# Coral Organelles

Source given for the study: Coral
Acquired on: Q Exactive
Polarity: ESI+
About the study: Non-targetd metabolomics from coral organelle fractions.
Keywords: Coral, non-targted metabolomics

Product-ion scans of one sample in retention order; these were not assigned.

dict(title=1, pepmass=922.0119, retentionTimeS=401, msms=[(146.0995,3.8),(177.1324,4.3),(296.0334,3.3),(301.1440,10.4),(302.1388,3.5),(303.2272,3.4),(343.1357,4.2),(381.2642,4.0),(385.1532,4.2),(518.7803,3.1),(555.1603,3.5),(644.9985,3.2),(659.3139,3.3),(677.9989,7.1),(789.9799,5.7),(922.0145,100.0)])

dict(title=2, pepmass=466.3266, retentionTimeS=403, msms=[(109.1047,5.1),(128.0698,6.7),(135.0046,6.2),(137.1051,6.0),(140.0718,6.7),(155.0048,6.3),(165.1228,7.4),(170.0764,5.8),(200.2010,5.9),(209.1284,7.6),(215.9658,5.4),(233.0835,5.8),(250.1890,6.5),(294.2739,11.1),(294.3151,100.0),(295.2918,7.9),(295.3207,20.1),(296.3201,9.5),(312.3329,23.4),(313.3348,10.2),(385.0851,5.6),(390.0354,5.0),(393.1466,6.8)])

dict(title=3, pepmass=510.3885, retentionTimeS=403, msms=[(98.9829,4.8),(104.1096,53.3),(105.1107,6.5),(123.1083,6.1),(124.9998,25.6),(147.0388,4.6),(176.0676,8.0),(178.0930,5.2),(181.1105,4.6),(184.0758,100.0),(205.0504,5.0),(341.2907,5.9),(371.8028,7.4),(408.8142,5.2),(421.1983,5.1),(443.8489,5.2),(468.2622,8.3),(510.3911,18.8)])

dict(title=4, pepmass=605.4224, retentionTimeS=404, msms=[(104.1059,8.8),(132.0441,6.2),(151.1102,6.1),(155.0682,6.4),(175.1441,5.1),(183.1164,5.4),(184.0461,5.2),(184.0738,54.4),(225.0695,6.0),(301.1349,5.9),(313.9619,6.3),(327.1985,5.8),(347.0820,5.5),(605.4207,100.0)])

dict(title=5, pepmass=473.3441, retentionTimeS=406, msms=[(115.0407,3.2),(142.9413,7.5),(163.1197,2.9),(251.0439,3.4),(251.1618,3.1),(273.0707,2.4),(301.1369,2.4),(307.1093,5.5),(325.1595,2.4),(471.2393,16.1),(473.3452,100.0)])

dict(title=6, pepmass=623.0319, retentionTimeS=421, msms=[(245.9356,3.9),(269.9343,4.9),(287.9478,5.4),(289.9422,6.6),(290.9227,3.6),(291.9346,4.3),(309.9550,4.6),(329.9546,3.7),(331.9540,11.8),(349.9623,3.9),(351.9586,10.6),(352.9424,4.8),(353.9544,6.3),(373.9606,3.5),(393.9695,24.0),(395.9642,5.2),(411.9824,4.1),(413.9775,16.2),(415.9723,12.5),(455.9873,19.2),(457.9844,7.9),(475.9936,21.6),(477.9887,39.0),(478.9865,7.2),(540.0049,100.0),(541.0043,13.0),(558.0162,36.6),(559.0182,4.5),(623.0320,91.0)])

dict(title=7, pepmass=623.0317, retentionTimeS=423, msms=[(125.9929,4.3),(247.9319,4.1),(269.9345,5.1),(274.9333,4.6),(287.9505,5.0),(289.9431,6.4),(290.9268,4.3),(291.9378,5.1),(292.9238,5.1),(309.9527,4.8),(311.9488,5.1),(329.9585,5.2),(331.9537,12.2),(333.9494,4.3),(349.9655,4.3),(351.9568,9.8),(352.9458,4.8),(353.9564,5.0),(373.9624,5.3),(393.9703,27.4),(395.9668,7.0),(411.9835,3.9),(413.9770,15.0),(415.9714,17.4),(416.9629,3.6),(455.9858,28.8),(457.9791,6.5),(475.9925,28.9),(477.9899,38.6),(478.9883,5.8),(540.0053,100.0),(541.0107,11.8),(558.0176,33.7),(559.0237,4.3),(623.0317,99.5)])

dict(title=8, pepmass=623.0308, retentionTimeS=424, msms=[(125.9929,3.7),(204.9749,4.1),(245.9362,3.3),(247.9335,3.3),(267.9382,3.9),(269.9379,4.0),(274.9330,3.1),(287.9469,3.6),(289.9438,7.0),(290.9263,4.4),(291.9375,4.3),(309.9499,3.3),(311.9463,4.5),(329.9556,3.1),(331.9538,12.5),(333.9474,3.4),(351.9571,9.4),(352.9471,3.4),(353.9536,5.1),(371.9661,3.6),(373.9633,3.3),(393.9713,22.8),(395.9633,5.6),(411.9791,3.9),(413.9775,15.6),(415.9716,12.7),(455.9890,18.7),(457.9856,5.6),(475.9941,27.3),(477.9886,38.1),(478.9857,5.3),(540.0058,100.0),(541.0092,10.5),(558.0162,31.8),(559.0239,3.5),(623.0321,81.3)])

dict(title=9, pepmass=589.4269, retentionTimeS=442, msms=[(182.0142,2.4),(193.0834,2.5),(225.0851,2.4),(235.0344,2.6),(253.9668,3.8),(254.8262,2.4),(301.1360,4.2),(381.2795,3.0),(487.2478,2.5),(494.0002,2.8),(558.0107,2.4),(589.4323,100.0)])

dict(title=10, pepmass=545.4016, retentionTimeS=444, msms=[(107.0903,4.6),(120.9670,3.5),(149.1455,3.5),(158.0199,2.8),(244.0961,2.8),(250.1726,2.9),(337.2390,3.0),(384.9278,3.3),(398.0226,2.6),(463.3026,2.6),(497.1312,2.8),(545.3994,100.0)])

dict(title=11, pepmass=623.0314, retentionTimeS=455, msms=[(125.9928,5.3),(204.9722,3.7),(245.9351,4.2),(269.9365,4.2),(274.9346,4.1),(287.9480,4.3),(289.9417,6.8),(290.9260,7.2),(291.9346,5.3),(311.9442,4.4),(329.9565,5.7),(331.9530,11.4),(333.9538,4.3),(351.9595,11.1),(353.9553,5.1),(373.9654,5.8),(391.9767,3.3),(393.9687,24.7),(395.9665,5.1),(411.9842,4.0),(413.9770,19.5),(415.9704,14.9),(455.9878,25.8),(457.9849,6.4),(475.9949,24.0),(476.9962,3.6),(477.9884,42.8),(478.9813,4.9),(494.0045,3.4),(540.0059,100.0),(541.0081,11.1),(558.0149,32.7),(559.0200,4.2),(623.0324,87.9)])

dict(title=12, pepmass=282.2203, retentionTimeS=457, msms=[(125.0829,3.7),(133.9917,3.5),(134.0314,4.1),(134.0960,48.0),(196.1190,3.1),(196.9488,2.8),(202.0714,6.0),(206.9428,3.0),(210.1226,4.4),(211.1055,4.2),(211.1348,34.9),(212.1224,2.9),(282.2209,100.0)])

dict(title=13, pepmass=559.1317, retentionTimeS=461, msms=[(104.0699,1.9),(123.0810,1.8),(123.1205,2.2),(181.0784,1.7),(191.1527,1.7),(215.0743,2.2),(223.0630,6.9),(224.0634,4.6),(225.0419,14.5),(226.0446,2.9),(227.0438,10.3),(253.9067,2.1),(266.9813,1.7),(284.9475,1.9),(285.0078,6.7),(286.0104,5.5),(287.0082,3.8),(295.9084,2.2),(299.0623,4.4),(300.0638,5.1),(301.0626,13.0),(301.2039,3.3),(302.0518,3.4),(302.2230,2.2),(322.0278,1.7),(355.0410,2.7),(355.0730,5.3),(356.0628,2.2),(357.0699,6.3),(358.0638,3.8),(359.0671,2.0),(360.0255,2.3),(373.0876,2.0),(489.2848,1.8),(501.3985,1.7),(559.1306,100.0)])

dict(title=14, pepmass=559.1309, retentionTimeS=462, msms=[(177.0778,2.2),(191.8974,2.1),(215.1068,2.4),(223.0675,4.5),(224.0652,6.1),(225.0559,8.3),(226.0632,5.0),(227.0162,3.9),(227.0468,9.8),(228.0502,2.2),(266.0926,2.4),(269.0041,3.9),(285.0056,8.9),(286.0043,7.9),(286.8259,2.2),(287.0045,10.9),(288.0117,7.6),(289.0032,2.6),(299.0584,8.2),(301.0648,3.7),(306.0268,2.6),(344.9792,2.2),(355.0711,2.2),(356.0681,4.2),(357.0598,5.6),(358.0676,5.4),(371.1082,2.7),(372.1114,3.7),(374.0689,2.7),(403.3115,2.2),(488.3027,2.1),(515.3720,2.1),(559.1318,100.0)])

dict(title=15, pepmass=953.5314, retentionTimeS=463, msms=[(127.0286,4.4),(145.0576,3.9),(161.1302,7.8),(207.1344,4.3),(240.1811,3.5),(259.1993,4.9),(260.1806,3.7),(316.0988,3.7),(333.2462,3.9),(347.0939,3.5),(363.3000,3.9),(447.1760,3.6),(473.2200,3.5),(515.2717,5.9),(526.0312,3.5),(546.3815,3.6),(565.3827,3.7),(585.8091,3.7),(677.3116,13.9),(678.3109,5.2),(679.3221,23.3),(680.3336,7.7),(786.2366,4.0),(791.3922,3.9),(791.5083,4.4),(809.2470,4.0),(951.4019,3.9),(953.5284,100.0)])

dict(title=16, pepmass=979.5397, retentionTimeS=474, msms=[(96.0925,0.9),(123.1137,0.8),(161.1292,1.9),(169.1096,0.8),(173.1299,1.0),(175.1544,0.8),(184.8824,1.1),(185.0449,0.8),(201.1620,1.4),(211.1340,0.8),(213.1720,0.8),(216.1839,1.3),(268.2169,1.1),(331.2309,2.0),(332.2337,1.0),(347.0936,4.5),(348.1148,1.1),(359.2520,0.8),(360.2617,1.8),(365.1000,1.3),(405.1064,1.1),(405.1395,2.8),(406.1393,1.1),(415.2329,0.8),(425.3499,0.8),(515.2601,2.1),(634.4523,0.8),(677.3169,11.2),(678.3177,5.8),(679.3259,2.0),(705.3496,11.2),(706.3550,6.8),(817.4836,2.7),(818.4847,1.4),(819.5016,1.2),(979.5413,100.0)])

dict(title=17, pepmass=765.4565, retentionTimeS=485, msms=[(111.0455,2.1),(122.1077,1.7),(129.0527,2.0),(135.1184,3.4),(147.0827,2.3),(149.1355,1.8),(155.0791,1.8),(175.1474,1.9),(184.0746,14.0),(197.1350,2.1),(215.1804,4.2),(218.1965,1.8),(233.1891,2.4),(240.1715,1.9),(243.0812,4.3),(257.1973,1.9),(273.2033,1.8),(283.2661,1.8),(307.2177,2.7),(331.2313,2.6),(332.9450,1.8),(368.2272,2.0),(394.2185,1.9),(433.2324,2.5),(469.2825,1.9),(489.2475,7.8),(490.2519,2.5),(491.2631,20.7),(492.2653,11.8),(493.2856,1.9),(497.2630,1.8),(515.2574,22.7),(516.2613,10.3),(517.2629,3.1),(605.4081,1.9),(765.4587,100.0)])

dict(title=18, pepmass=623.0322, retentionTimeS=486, msms=[(269.9372,4.7),(287.9459,3.8),(289.9417,4.8),(290.9294,3.8),(291.9415,5.1),(292.9235,4.2),(311.9431,4.2),(329.9562,3.7),(331.9538,13.7),(333.9471,3.2),(351.9591,8.9),(352.9411,3.9),(353.9538,6.0),(371.9688,3.2),(373.9637,6.6),(391.9784,3.2),(393.9697,21.8),(395.9647,4.9),(411.9801,3.5),(413.9774,12.7),(415.9722,11.7),(455.9862,19.2),(457.9845,6.2),(475.9936,24.2),(477.9887,36.7),(478.9926,3.5),(540.0062,100.0),(541.0070,10.4),(558.0173,32.9),(559.0192,3.4),(623.0317,78.4)])

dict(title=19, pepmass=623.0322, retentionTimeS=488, msms=[(269.9360,3.4),(287.9487,4.4),(289.9435,8.9),(290.9303,3.7),(291.9366,4.5),(311.9460,3.3),(329.9602,4.0),(331.9545,10.4),(333.9442,3.7),(351.9596,5.1),(352.9423,4.6),(353.9547,5.2),(373.9647,5.2),(393.9682,19.8),(395.9667,3.8),(413.9739,13.2),(415.9710,14.2),(416.9656,3.2),(455.9882,20.5),(457.9841,7.3),(475.9926,24.8),(477.9889,39.8),(478.9886,4.9),(494.0051,3.9),(496.0071,3.5),(540.0059,99.5),(541.0093,12.0),(558.0157,31.4),(559.0155,3.2),(623.0323,100.0)])

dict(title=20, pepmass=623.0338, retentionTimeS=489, msms=[(125.9923,4.6),(247.9308,3.9),(269.9375,3.7),(274.9292,3.5),(287.9456,5.8),(289.9423,8.7),(290.9255,4.9),(291.9390,4.6),(309.9490,4.7),(331.9536,17.7),(332.9438,3.5),(333.9530,6.9),(351.9597,11.0),(352.9468,5.9),(353.9552,3.9),(354.9418,3.5),(371.9702,3.7),(373.9650,6.6),(391.9744,3.5),(393.9686,24.7),(394.9702,3.5),(395.9687,6.9),(411.9818,4.1),(413.9738,15.3),(415.9709,16.8),(455.9885,20.3),(457.9843,7.9),(475.9947,23.1),(477.9880,44.8),(478.9871,6.5),(540.0051,100.0),(541.0094,14.6),(558.0176,36.7),(559.0242,4.3),(602.0230,3.5),(623.0316,93.7)])

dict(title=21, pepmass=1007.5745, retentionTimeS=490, msms=[(151.0708,3.4),(157.0625,3.7),(177.1226,3.3),(181.1087,3.7),(182.1060,3.6),(211.1850,3.4),(262.0541,3.8),(342.7766,4.3),(347.1103,3.5),(361.2684,3.4),(497.2043,3.6),(518.4178,3.4),(679.3280,4.7),(705.3484,11.4),(707.3430,4.4),(731.3557,6.2),(732.3489,4.3),(846.5137,4.0),(860.4598,3.8),(1007.5801,100.0)])

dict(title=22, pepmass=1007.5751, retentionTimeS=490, msms=[(161.1340,5.1),(243.1695,5.1),(251.0886,4.3),(279.1832,5.2),(309.1336,4.7),(319.1869,4.8),(334.2386,6.7),(342.7811,4.5),(347.0433,5.3),(355.2406,4.8),(363.3346,5.1),(384.7465,4.7),(386.2854,5.3),(412.1976,4.2),(447.6814,4.6),(542.8940,5.6),(588.5538,4.3),(644.0356,5.2),(673.6061,4.2),(679.2935,4.9),(679.3281,5.3),(680.3260,7.7),(705.3355,4.5),(731.3591,15.1),(732.2935,4.5),(732.3716,5.0),(733.3615,4.6),(1007.5700,100.0)])

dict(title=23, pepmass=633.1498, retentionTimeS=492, msms=[(167.0525,1.8),(168.0592,1.9),(209.0311,1.5),(223.0633,12.3),(224.0692,3.7),(225.0486,10.5),(227.0444,5.1),(281.0525,2.0),(285.0120,7.3),(286.0165,4.3),(287.0078,7.6),(288.0022,1.8),(289.0097,1.5),(297.0928,1.5),(299.0654,6.8),(300.0630,5.8),(301.0620,13.7),(302.0545,3.2),(303.0557,1.9),(304.0178,2.3),(306.0100,1.6),(355.0670,4.0),(356.0715,7.4),(357.0702,11.7),(358.0730,4.0),(359.0259,3.3),(359.0701,1.7),(360.0217,1.8),(361.0285,4.7),(362.0525,1.6),(371.0905,1.6),(372.1025,1.5),(374.1002,1.8),(376.0860,1.6),(431.0833,1.6),(633.1519,100.0)])

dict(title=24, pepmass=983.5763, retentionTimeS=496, msms=[(115.0449,6.7),(147.1241,4.7),(190.9054,5.0),(203.0542,5.1),(212.1198,4.7),(216.9263,4.8),(282.8130,4.9),(285.2216,8.0),(296.1148,6.0),(335.2649,5.0),(336.2567,6.1),(362.1580,5.3),(382.3040,5.3),(403.1161,5.2),(428.0325,6.3),(468.1874,5.1),(483.6686,5.6),(525.2495,4.7),(534.2817,4.5),(681.3367,27.6),(705.3357,13.5),(714.3821,5.6),(818.5042,5.5),(821.5104,4.6),(822.4941,9.0),(981.5650,8.3),(983.5754,100.0)])

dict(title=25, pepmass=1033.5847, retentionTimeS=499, msms=[(127.0369,1.7),(130.0766,2.5),(135.1082,2.0),(147.1041,1.7),(155.0823,1.8),(173.1298,2.1),(185.1371,1.8),(190.9023,1.9),(195.1261,2.4),(199.1535,2.5),(231.1799,1.9),(298.2022,1.8),(311.2354,4.1),(359.2604,3.7),(360.1726,1.9),(360.2267,1.7),(360.2618,2.4),(368.0777,1.7),(385.2751,3.4),(405.1374,2.4),(406.0538,1.9),(432.7860,1.9),(446.7065,1.8),(547.6465,2.0),(705.3361,9.6),(705.4044,2.2),(706.3438,4.2),(731.2932,2.0),(731.3598,13.9),(732.3733,6.5),(784.1965,1.8),(793.4611,2.1),(793.5069,1.9),(871.5439,4.1),(969.2573,1.8),(1033.5896,100.0)])

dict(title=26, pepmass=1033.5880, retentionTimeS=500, msms=[(110.1014,5.0),(135.0420,6.0),(209.1287,5.9),(241.1258,6.7),(257.1505,5.1),(343.2357,5.9),(347.1018,5.4),(360.2575,6.6),(381.1913,5.0),(386.2736,5.6),(425.1920,4.7),(469.9171,5.2),(518.2885,5.6),(532.2245,4.7),(533.7610,5.6),(567.4395,6.4),(599.0223,5.1),(668.3694,5.3),(706.3560,4.8),(731.3508,7.0),(731.3987,6.7),(732.3804,10.4),(733.3663,5.0),(793.4882,14.5),(818.4604,5.3),(829.0994,5.3),(1033.5891,100.0)])

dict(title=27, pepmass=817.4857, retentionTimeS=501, msms=[(101.0245,0.6),(105.0709,0.7),(119.0862,0.7),(131.0881,0.9),(145.1016,0.7),(185.0423,0.9),(203.0511,0.6),(243.0832,3.3),(331.2260,1.4),(359.2543,1.1),(515.2605,27.9),(516.2625,8.1),(517.2644,1.2),(543.2925,22.2),(544.2955,6.7),(545.3012,1.2),(817.4855,100.0)])

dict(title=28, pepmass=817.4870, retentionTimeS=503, msms=[(95.0844,0.9),(97.0311,1.6),(117.0724,0.9),(119.0836,0.7),(121.1005,0.8),(127.0417,1.2),(129.0562,0.8),(131.0865,1.5),(133.0992,1.1),(145.0999,1.0),(159.1152,1.1),(161.1309,1.8),(163.1510,1.1),(184.0739,0.8),(185.0420,2.0),(201.1627,0.8),(229.1961,0.8),(243.0844,6.8),(244.0827,1.5),(297.1812,0.9),(325.2165,0.9),(331.2239,1.4),(359.2548,1.3),(360.2740,0.8),(493.2832,1.1),(494.2836,0.8),(515.2607,33.5),(516.2623,10.0),(517.2654,2.0),(543.1925,0.8),(543.2921,25.6),(544.2951,8.8),(545.2973,2.2),(655.4380,1.2),(817.4862,100.0)])

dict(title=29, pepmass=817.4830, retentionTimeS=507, msms=[(114.0623,5.2),(121.1027,9.3),(124.0862,6.3),(130.0563,5.8),(131.0842,9.7),(133.1036,14.8),(135.1193,8.0),(147.0809,5.6),(155.0841,6.4),(160.1181,5.5),(161.1369,12.5),(175.1090,11.1),(175.1496,9.2),(184.0694,6.1),(185.0377,5.5),(185.1310,5.5),(194.1107,6.0),(199.1393,6.1),(203.0520,5.3),(241.1927,5.8),(243.0835,14.1),(245.0907,5.6),(299.1126,6.1),(333.2397,26.2),(342.7697,5.4),(359.2453,6.3),(515.2593,17.4),(517.2292,9.3),(517.2817,66.0),(518.2897,29.3),(519.2643,5.3),(521.3024,6.4),(543.2961,44.5),(544.2958,27.9),(589.3936,5.7),(817.4886,100.0)])

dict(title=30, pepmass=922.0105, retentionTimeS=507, msms=[(124.0891,4.6),(162.0242,5.5),(182.8648,6.9),(184.0700,6.2),(333.2495,5.7),(355.2184,4.8),(360.3117,5.7),(402.1334,4.5),(476.3085,5.4),(483.1447,4.6),(490.9460,4.6),(511.1855,4.9),(677.9562,4.3),(677.9954,4.6),(920.1526,7.7),(922.0139,100.0)])
